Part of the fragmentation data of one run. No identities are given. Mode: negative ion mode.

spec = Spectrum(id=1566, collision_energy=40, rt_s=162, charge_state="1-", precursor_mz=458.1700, m_z=[76.8897, 123.9893, 148.0451, 201.0302, 201.0716, 202.0788, 202.1033, 203.0507, 203.0868], rel_int=[21, 22, 36, 33, 376, 999, 34, 32, 971])

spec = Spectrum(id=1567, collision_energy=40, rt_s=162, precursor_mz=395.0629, m_z=[59.0140, 201.0718, 202.0788, 202.1034, 203.0871, 217.0041, 395.0616], rel_int=[41, 365, 999, 29, 938, 29, 40])

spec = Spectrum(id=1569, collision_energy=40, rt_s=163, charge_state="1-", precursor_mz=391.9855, m_z=[59.0137, 95.0406, 174.9931, 201.0717, 202.0788, 203.0515, 203.0870, 217.0035, 219.0815, 266.9444, 268.3090, 387.1242], rel_int=[126, 24, 65, 316, 999, 39, 844, 184, 31, 29, 25, 26])

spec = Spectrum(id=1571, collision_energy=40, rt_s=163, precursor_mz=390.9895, m_z=[128.0356, 141.8965, 201.0280, 201.0719, 202.0788, 203.0868, 240.9395, 299.0579], rel_int=[67, 36, 31, 355, 999, 910, 31, 77])

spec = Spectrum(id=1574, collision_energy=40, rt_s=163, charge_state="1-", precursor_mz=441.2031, m_z=[117.0394, 201.0262, 201.0715, 202.0539, 202.0788, 203.0869, 254.1558, 278.1196, 280.1731, 294.1490, 348.1950, 384.1294, 401.1368, 441.2024], rel_int=[22, 30, 302, 35, 690, 703, 117, 28, 23, 44, 37, 41, 25, 999])

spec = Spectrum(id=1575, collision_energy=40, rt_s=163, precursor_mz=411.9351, m_z=[59.0138, 59.0520, 66.9799, 201.0715, 202.0788, 203.0869, 203.1112, 230.9715, 234.9755, 235.9746], rel_int=[193, 29, 28, 360, 999, 948, 46, 31, 32, 82])

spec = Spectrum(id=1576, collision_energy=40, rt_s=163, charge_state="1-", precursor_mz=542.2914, m_z=[144.0526, 201.0716, 202.0541, 202.0788, 203.0868, 248.8868, 411.0480, 419.3951, 542.2977], rel_int=[30, 323, 38, 999, 945, 26, 31, 37, 127])

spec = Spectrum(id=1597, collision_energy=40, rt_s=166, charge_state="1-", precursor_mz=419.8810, m_z=[201.0352, 201.0724, 202.0788, 203.0535, 203.0869, 219.0822, 247.9048], rel_int=[36, 364, 999, 23, 931, 20, 22])

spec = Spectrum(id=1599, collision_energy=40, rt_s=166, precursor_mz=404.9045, m_z=[55.9370, 80.9654, 201.0380, 201.0719, 202.0788, 202.1032, 203.0249, 203.0868], rel_int=[21, 81, 25, 313, 999, 24, 25, 919])

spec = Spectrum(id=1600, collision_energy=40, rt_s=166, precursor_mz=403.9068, m_z=[201.0718, 202.0282, 202.0536, 202.0788, 202.1034, 203.0870, 247.9041], rel_int=[389, 28, 28, 999, 36, 919, 24])

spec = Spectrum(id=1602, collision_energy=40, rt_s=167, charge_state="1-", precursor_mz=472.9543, m_z=[89.0248, 201.0370, 201.0717, 202.0788, 203.0522, 203.0869, 248.9019, 308.9234, 380.9075, 382.9257], rel_int=[22, 28, 395, 999, 22, 929, 30, 25, 42, 118])

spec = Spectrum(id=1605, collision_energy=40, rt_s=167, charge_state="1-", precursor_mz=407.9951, m_z=[201.0365, 201.0718, 202.0788, 203.0868, 219.0811, 255.9274, 273.9742, 317.9666, 345.9581, 347.9750], rel_int=[50, 390, 999, 979, 33, 31, 36, 49, 33, 78])

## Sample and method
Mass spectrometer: Thermo Orbitrap Exploris 120
Run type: pooled QC
Sample: chromatography: HILIC; Premier ZHILIC column (2.1 × 100 mm, 1.7 μm); material: Colon
Study: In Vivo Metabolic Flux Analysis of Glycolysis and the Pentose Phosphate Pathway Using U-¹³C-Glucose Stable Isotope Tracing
